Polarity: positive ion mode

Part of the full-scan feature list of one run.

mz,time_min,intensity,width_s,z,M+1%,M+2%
171.150,16.45,1.2e1,6,-,-,-
588.538,16.46,3.8e1,4,-,-,-
565.551,16.46,3.7e1,14,-,-,-
601.549,16.46,2.3e1,8,-,-,-
508.489,16.46,2.3e1,4,-,-,-
482.464,16.46,1.7e1,6,-,-,-
443.329,16.46,1.7e1,5,-,-,-
603.407,16.46,1.5e1,3,-,-,-
610.624,16.46,4.3e1,3,-,-,-
672.644,16.46,4.0e1,7,1,55,-
690.679,16.46,3.8e1,8,-,-,-
688.670,16.46,3.4e1,5,-,-,-
687.642,16.46,2.1e1,5,-,-,-
401.931,16.46,1.5e1,4,-,-,-
365.889,16.46,1.0e1,8,-,-,-
624.212,16.47,2.7e1,3,-,-,-
665.683,16.47,2.5e1,8,-,-,-
646.636,16.48,5.1e1,6,-,-,-
512.521,16.48,3.0e1,14,-,-,-
146.984,16.48,2.9e1,7,-,-,-
139.988,16.48,2.6e1,4,-,-,-
708.744,16.48,2.4e1,3,-,-,-
587.523,16.48,2.2e1,6,-,-,-
712.681,16.48,1.7e1,6,-,-,-
597.501,16.48,1.2e1,6,-,-,-
550.528,16.49,5.3e1,3,-,-,-
576.542,16.49,5.0e1,6,-,-,-
623.628,16.49,4.0e1,8,-,-,-
553.547,16.49,3.2e1,7,-,-,-
508.479,16.49,3.1e1,4,-,-,-
704.703,16.49,2.1e1,5,-,-,-
638.214,16.49,1.9e1,4,-,-,-
625.197,16.49,1.5e1,3,-,-,-
393.295,16.49,1.1e1,4,-,-,-
141.963,16.49,1.0e1,4,-,-,-
215.127,16.50,3.8e1,23,-,-,-
565.551,16.50,3.7e1,14,-,-,-
589.536,16.50,2.7e1,9,-,-,-
621.442,16.50,2.7e1,4,1,48,-
494.470,16.50,2.1e1,14,-,-,-
525.518,16.51,2.2e1,8,-,-,-
397.303,16.51,2.0e1,4,-,-,-
519.482,16.51,1.5e1,6,-,-,-
662.666,16.52,5.2e1,5,-,-,-
660.643,16.52,4.5e1,10,-,-,-
658.634,16.52,3.4e1,3,1,53,-
649.648,16.52,3.1e1,10,-,-,-
645.621,16.52,2.6e1,4,-,-,-
549.520,16.52,2.3e1,12,-,-,-
667.691,16.52,1.7e1,5,-,-,-
726.678,16.52,1.6e1,11,-,-,-
324.328,16.52,1.5e1,3,-,-,-
591.567,16.52,3.7e1,14,-,-,-
642.592,16.52,3.3e1,9,-,-,-
631.598,16.52,2.8e1,4,-,-,-
532.486,16.52,2.1e1,7,-,-,-
559.492,16.52,1.8e1,12,-,-,-
186.981,16.52,1.1e1,4,-,-,-
486.496,16.52,1.0e1,5,-,-,-
226.953,16.53,5.2e1,10,-,-,-
676.667,16.53,4.4e1,8,-,-,-
551.530,16.53,3.6e1,13,-,-,-
129.989,16.53,3.5e1,24,-,-,-
102.127,16.53,2.6e1,13,-,-,-
718.718,16.53,2.1e1,11,-,-,-
469.927,16.53,2.0e1,5,-,-,-
705.718,16.53,1.8e1,8,-,-,-
541.561,16.53,1.8e1,12,-,-,-
693.724,16.53,1.4e1,9,-,-,-
158.966,16.54,3.7e1,23,-,-,-
637.644,16.54,3.0e1,4,-,-,-
143.960,16.54,1.7e1,8,-,-,-
443.329,16.54,1.4e1,4,-,-,-
538.535,16.55,5.0e1,25,-,-,-
554.562,16.55,4.6e1,6,-,-,-
562.527,16.55,4.5e1,6,-,-,-
574.529,16.55,4.0e1,18,-,-,-
520.485,16.55,3.1e1,5,-,-,-
702.686,16.55,2.9e1,5,-,-,-
572.503,16.55,2.1e1,6,-,-,-
643.594,16.55,2.1e1,7,-,-,-
496.483,16.55,1.9e1,5,-,-,-
399.309,16.55,1.9e1,7,-,-,-
677.691,16.55,1.7e1,8,-,-,-
701.670,16.55,1.6e1,4,-,-,-
593.570,16.56,3.6e1,7,-,-,-
524.520,16.56,3.5e1,7,-,-,-
583.597,16.56,2.7e1,16,-,-,-
640.660,16.56,2.2e1,6,-,-,-
586.519,16.56,1.9e1,3,-,-,-
748.756,16.56,1.2e1,6,-,-,-
550.538,16.57,5.0e1,4,-,-,-
628.573,16.57,4.2e1,4,-,-,-
498.496,16.57,2.2e1,4,-,-,-
482.472,16.57,1.6e1,5,-,-,-
616.573,16.57,4.7e1,7,-,-,-
548.522,16.57,4.3e1,6,-,-,-
441.302,16.57,4.1e1,7,1,27,-
607.594,16.57,4.0e1,8,-,-,-
591.553,16.57,2.6e1,3,-,-,-
471.335,16.57,2.5e1,2,-,-,-
515.348,16.57,2.2e1,3,-,-,-
558.510,16.57,2.1e1,4,-,-,-
624.196,16.57,1.6e1,3,-,-,-
678.673,16.58,3.5e1,6,-,-,-
690.693,16.58,3.4e1,8,-,-,-
621.445,16.58,2.8e1,3,-,-,-
535.497,16.58,2.2e1,12,-,-,-
383.274,16.58,1.9e1,7,-,-,-
124.087,16.58,1.7e1,15,-,-,-
470.471,16.58,1.3e1,5,-,-,-
688.678,16.59,3.7e1,9,-,-,-
229.139,16.59,3.0e1,13,-,-,-
553.554,16.59,2.9e1,7,-,-,-
170.097,16.59,2.2e1,6,-,-,-
696.636,16.59,2.1e1,6,-,-,-
715.205,16.59,1.6e1,9,-,-,-
485.371,16.60,2.4e1,6,-,-,-
529.400,16.60,2.4e1,5,-,-,-
569.578,16.60,2.1e1,3,-,-,-
427.309,16.60,1.8e1,5,-,-,-
728.711,16.60,1.7e1,4,-,-,-
236.981,16.60,1.2e1,5,-,-,-
557.468,16.60,1.1e1,6,-,-,-
593.579,16.61,4.2e1,9,-,-,-
635.622,16.61,3.3e1,9,-,-,-
522.491,16.61,2.8e1,5,-,-,-
551.532,16.61,2.8e1,5,-,-,-
617.582,16.61,2.8e1,12,-,-,-
696.660,16.61,2.7e1,5,-,-,-
559.503,16.61,2.0e1,4,-,-,-
694.734,16.61,1.9e1,2,-,-,-
598.617,16.61,1.8e1,7,-,-,-
301.150,16.61,1.8e1,3,-,-,-
542.562,16.61,1.7e1,3,-,-,-
641.572,16.61,1.7e1,7,-,-,-
730.720,16.61,1.5e1,5,-,-,-
136.024,16.61,1.5e1,9,-,-,-
610.622,16.62,4.8e1,17,-,-,-
644.609,16.62,4.8e1,4,-,-,-
226.952,16.62,4.6e1,4,-,-,-
692.695,16.62,4.1e1,6,-,-,-
575.533,16.62,2.2e1,5,-,-,-
492.454,16.62,2.0e1,7,-,-,-
559.494,16.62,1.9e1,5,-,-,-
485.343,16.62,1.9e1,6,-,-,-
621.434,16.62,1.8e1,4,-,-,-
663.474,16.62,1.8e1,6,-,-,-
610.632,16.63,5.4e1,4,-,-,-
552.541,16.63,5.1e1,7,-,-,-
660.638,16.63,4.3e1,10,-,-,-
602.564,16.63,4.3e1,9,-,-,-
624.639,16.63,4.1e1,8,-,-,-
540.548,16.63,3.8e1,7,1,40,-
563.526,16.63,2.8e1,6,-,-,-
304.979,16.63,2.5e1,8,-,-,-
712.673,16.63,2.2e1,6,-,-,-
597.623,16.63,2.2e1,6,-,-,-
528.541,16.63,1.8e1,3,-,-,-
500.520,16.63,1.6e1,9,-,-,-
510.506,16.63,2.9e1,7,-,-,-
103.959,16.63,1.9e1,5,-,-,-
484.479,16.63,1.8e1,5,-,-,-
397.301,16.63,1.6e1,5,-,-,-
687.671,16.63,1.6e1,8,-,-,-
527.539,16.63,1.3e1,5,-,-,-
595.469,16.63,1.1e1,4,-,-,-
805.548,16.64,5.0e1,4,-,-,-
618.589,16.64,4.5e1,3,-,-,-
595.605,16.64,4.1e1,3,-,-,-
603.560,16.64,3.1e1,10,-,-,-
645.608,16.64,2.3e1,13,-,-,-
700.668,16.64,2.2e1,6,-,-,-
401.937,16.64,2.0e1,9,-,-,-
457.340,16.64,1.5e1,3,-,-,-
501.336,16.64,1.5e1,6,-,-,-
636.636,16.65,5.1e1,5,-,-,-
279.159,16.65,4.9e1,4,-,-,-
429.240,16.65,3.3e1,4,-,-,-
633.611,16.65,2.8e1,4,-,-,-
522.507,16.65,2.6e1,5,-,-,-
682.619,16.65,1.2e1,5,-,-,-
630.600,16.66,4.3e1,5,-,-,-
158.964,16.66,4.3e1,11,-,-,-
588.548,16.66,3.6e1,7,-,-,-
167.034,16.66,3.6e1,3,-,-,-
615.553,16.66,2.5e1,5,-,-,-
625.652,16.66,1.9e1,5,-,-,-
513.518,16.66,1.4e1,4,-,-,-
105.958,16.66,1.2e1,3,-,-,-
481.259,16.66,1.1e1,4,-,-,-
436.349,16.67,2.8e1,4,-,-,-
532.482,16.67,2.3e1,4,-,-,-
637.654,16.67,1.9e1,4,-,-,-
422.341,16.67,1.6e1,5,-,-,-
590.567,16.68,5.3e1,3,-,-,-
554.560,16.68,4.7e1,7,-,-,-
562.532,16.68,4.6e1,15,-,-,-
658.615,16.68,3.5e1,9,-,-,-
605.574,16.68,3.0e1,10,-,-,-
784.581,16.68,2.5e1,3,-,-,-
706.722,16.68,2.2e1,4,-,-,-
643.602,16.68,2.0e1,4,-,-,-
611.619,16.68,1.8e1,5,-,-,-
265.963,16.68,5.6e1,7,-,-,-
524.517,16.68,3.9e1,7,-,-,-
574.535,16.68,3.1e1,4,-,-,-
599.528,16.68,2.2e1,4,-,-,-
365.883,16.68,1.4e1,6,-,-,-
632.609,16.69,5.5e1,16,-,-,-
498.511,16.69,2.6e1,3,-,-,-
304.973,16.69,2.5e1,3,-,-,-
570.596,16.69,2.5e1,6,-,-,-
601.538,16.69,2.1e1,4,-,-,-
684.638,16.69,1.9e1,4,-,-,-
541.561,16.69,1.7e1,5,-,-,-
507.463,16.69,1.6e1,8,-,-,-
468.451,16.69,1.3e1,7,-,-,-
513.527,16.69,1.2e1,5,-,-,-
511.500,16.69,1.2e1,5,-,-,-
624.653,16.70,3.8e1,3,-,-,-
635.630,16.70,3.1e1,6,-,-,-
623.637,16.70,2.7e1,4,-,-,-
597.614,16.70,2.6e1,4,-,-,-
399.304,16.70,2.1e1,6,-,-,-
362.925,16.70,1.8e1,8,-,-,-
657.602,16.70,1.8e1,4,-,-,-
257.139,16.70,1.5e1,3,-,-,-
170.097,16.70,1.5e1,12,-,-,-
112.086,16.70,1.4e1,3,-,-,-
621.608,16.71,3.5e1,6,-,-,-
549.505,16.71,2.6e1,4,-,-,-
586.522,16.71,2.4e1,6,-,-,-
544.490,16.71,1.8e1,8,-,-,-
599.516,16.71,1.7e1,5,-,-,-
553.548,16.72,2.6e1,7,-,-,-
694.709,16.72,2.3e1,4,-,-,-
677.686,16.72,2.2e1,3,-,-,-
683.621,16.72,1.0e1,5,-,-,-
604.579,16.73,4.6e1,7,-,-,-
628.586,16.73,3.6e1,10,-,-,-
508.479,16.73,2.7e1,10,-,-,-
589.542,16.73,2.5e1,8,-,-,-
647.629,16.73,2.5e1,3,-,-,-
720.752,16.73,1.7e1,4,-,-,-
359.242,16.73,1.4e1,4,-,-,-
545.470,16.73,1.4e1,7,-,-,-
687.660,16.73,1.3e1,4,-,-,-
602.553,16.73,4.4e1,3,-,-,-
546.503,16.73,3.1e1,13,-,-,-
522.498,16.73,2.9e1,10,-,-,-
656.616,16.73,2.7e1,5,-,-,-
635.517,16.73,1.1e1,3,-,-,-
552.552,16.74,5.2e1,5,-,-,-
649.639,16.74,3.5e1,4,-,-,-
526.532,16.74,3.5e1,27,-,-,-
583.591,16.74,2.8e1,3,-,-,-
543.468,16.74,1.6e1,3,-,-,-
103.955,16.74,1.3e1,4,-,-,-
708.747,16.75,1.5e1,4,-,-,-
326.874,16.75,1.5e1,6,-,-,-
550.533,16.76,5.3e1,13,-,-,-
660.648,16.76,4.5e1,7,-,-,-
644.607,16.76,4.5e1,8,1,52,-
674.656,16.76,4.4e1,38,-,-,-
638.656,16.76,4.0e1,8,-,-,-
603.562,16.76,3.2e1,13,-,-,-
469.917,16.76,2.4e1,8,-,-,-
698.660,16.76,2.1e1,3,-,-,-
596.611,16.77,5.7e1,15,-,-,-
540.547,16.77,4.7e1,15,-,-,-
686.644,16.77,4.1e1,5,-,-,-
229.141,16.77,3.9e1,6,-,-,-
678.681,16.77,3.8e1,3,-,-,-
565.552,16.77,3.4e1,8,-,-,-
637.651,16.77,3.4e1,3,-,-,-
619.589,16.77,3.3e1,7,-,-,-
661.634,16.77,2.6e1,4,-,-,-
728.696,16.77,2.0e1,7,-,-,-
693.721,16.77,1.7e1,6,-,-,-
102.090,16.77,1.7e1,5,-,-,-
397.289,16.77,1.4e1,5,-,-,-
466.438,16.77,1.2e1,8,-,-,-
552.544,16.78,5.3e1,4,-,-,-
672.649,16.78,3.7e1,7,-,-,-
621.614,16.78,3.4e1,10,-,-,-
591.561,16.78,3.1e1,7,-,-,-
615.566,16.78,2.3e1,4,-,-,-
684.626,16.78,1.8e1,5,-,-,-
598.637,16.78,1.7e1,4,-,-,-
136.023,16.78,1.5e1,6,-,-,-
555.453,16.78,1.4e1,5,-,-,-
184.985,16.78,1.1e1,4,-,-,-
554.566,16.79,4.6e1,12,-,-,-
560.518,16.79,3.9e1,47,1,52,-
548.523,16.79,3.9e1,6,-,-,-
512.518,16.79,3.0e1,21,-,-,-
675.666,16.79,2.9e1,7,-,-,-
559.493,16.79,2.2e1,6,-,-,-
392.295,16.79,2.2e1,4,-,-,-
532.488,16.79,1.7e1,4,-,-,-
691.675,16.79,1.6e1,3,-,-,-
503.424,16.79,1.4e1,11,-,-,-
551.175,16.79,1.3e1,4,-,-,-
588.541,16.79,4.1e1,6,-,-,-
663.659,16.79,3.3e1,7,-,-,-
498.501,16.79,2.3e1,12,-,-,-
667.683,16.79,2.2e1,3,-,-,-
315.183,16.79,1.4e1,7,-,-,-
550.180,16.79,1.4e1,6,-,-,-
624.641,16.80,4.8e1,7,-,-,-
536.524,16.80,4.3e1,10,-,-,-
686.657,16.80,3.3e1,9,-,-,-
617.584,16.80,2.8e1,3,-,-,-
730.717,16.80,1.8e1,5,-,-,-
471.332,16.80,1.8e1,4,-,-,-
696.642,16.80,1.6e1,9,-,-,-
927.231,16.80,1.0e1,6,-,-,-
676.674,16.81,3.7e1,4,-,-,-
534.505,16.81,3.1e1,8,-,-,-
587.530,16.81,2.0e1,5,-,-,-
695.730,16.81,1.5e1,5,-,-,-
331.211,16.81,1.5e1,4,-,-,-
494.459,16.81,1.4e1,4,-,-,-
646.634,16.82,4.8e1,9,-,-,-
601.550,16.82,2.5e1,6,-,-,-
670.634,16.82,2.4e1,18,-,-,-
482.465,16.82,2.1e1,11,-,-,-
765.487,16.82,1.7e1,6,-,-,-
243.123,16.82,1.2e1,5,-,-,-
591.569,16.83,2.9e1,5,-,-,-
611.638,16.83,2.7e1,12,-,-,-
217.105,16.83,2.6e1,12,-,-,-
496.487,16.83,1.9e1,6,-,-,-
519.456,16.83,1.5e1,8,-,-,-
583.493,16.83,1.5e1,6,-,-,-
821.528,16.83,1.3e1,5,-,-,-
124.086,16.83,1.3e1,7,-,-,-
149.934,16.83,1.2e1,4,-,-,-
662.663,16.84,5.4e1,10,-,-,-
638.645,16.84,4.4e1,7,-,-,-
692.702,16.84,3.2e1,8,-,-,-
485.361,16.84,1.8e1,3,-,-,-
660.644,16.84,4.6e1,6,1,62,-
666.679,16.84,3.4e1,5,-,-,-
430.917,16.84,2.9e1,13,-,-,-
589.549,16.84,2.5e1,7,-,-,-
555.565,16.84,1.7e1,3,-,-,-
304.295,16.84,1.6e1,4,-,-,-
760.755,16.84,1.2e1,4,-,-,-
774.783,16.84,1.1e1,4,-,-,-
427.290,16.85,4.3e1,12,-,-,-
536.513,16.85,4.2e1,21,-,-,-
563.524,16.85,3.8e1,9,-,-,-
574.541,16.85,3.7e1,5,-,-,-
677.666,16.85,3.5e1,6,-,-,-
553.545,16.85,3.2e1,5,-,-,-
666.701,16.85,2.8e1,6,-,-,-
613.541,16.85,2.2e1,5,-,-,-
687.665,16.85,2.0e1,8,-,-,-
355.282,16.85,1.7e1,3,-,-,-
570.603,16.85,1.5e1,6,-,-,-
715.697,16.85,1.4e1,5,-,-,-
614.562,16.86,2.9e1,6,-,-,-
508.487,16.86,2.6e1,4,-,-,-
716.701,16.86,2.4e1,3,-,-,-
624.651,16.87,5.0e1,4,-,-,-
688.674,16.87,3.9e1,13,-,-,-
579.566,16.87,3.7e1,9,-,-,-
704.690,16.87,2.8e1,5,-,-,-
637.644,16.87,2.7e1,3,-,-,-
186.150,16.87,1.9e1,21,-,-,-
498.898,16.87,1.6e1,6,-,-,-
625.535,16.87,1.5e1,6,-,-,-
537.914,16.87,1.4e1,8,-,-,-
627.564,16.87,1.4e1,4,-,-,-
642.597,16.88,3.5e1,21,-,-,-
617.588,16.88,2.8e1,6,-,-,-
679.689,16.88,2.6e1,8,-,-,-
443.329,16.88,2.3e1,12,-,-,-
598.630,16.88,2.3e1,5,-,-,-
646.616,16.89,5.5e1,5,-,-,-
595.595,16.89,3.9e1,15,-,-,-
658.620,16.89,3.7e1,10,-,-,-
567.561,16.89,3.2e1,20,-,-,-
656.611,16.89,3.1e1,9,-,-,-
629.564,16.89,2.8e1,4,-,-,-
510.508,16.89,2.6e1,6,-,-,-
671.619,16.89,1.9e1,2,-,-,-
532.490,16.89,1.8e1,4,-,-,-
506.463,16.89,1.8e1,7,-,-,-
170.092,16.89,1.6e1,10,-,-,-
521.498,16.89,1.2e1,7,-,-,-
524.517,16.90,4.9e1,10,-,-,-
610.633,16.90,4.5e1,5,-,-,-
588.553,16.90,4.5e1,8,-,-,-
551.519,16.90,3.3e1,5,-,-,-
569.579,16.90,3.1e1,10,-,-,-
215.123,16.90,2.9e1,4,-,-,-
182.192,16.90,2.7e1,10,-,-,-
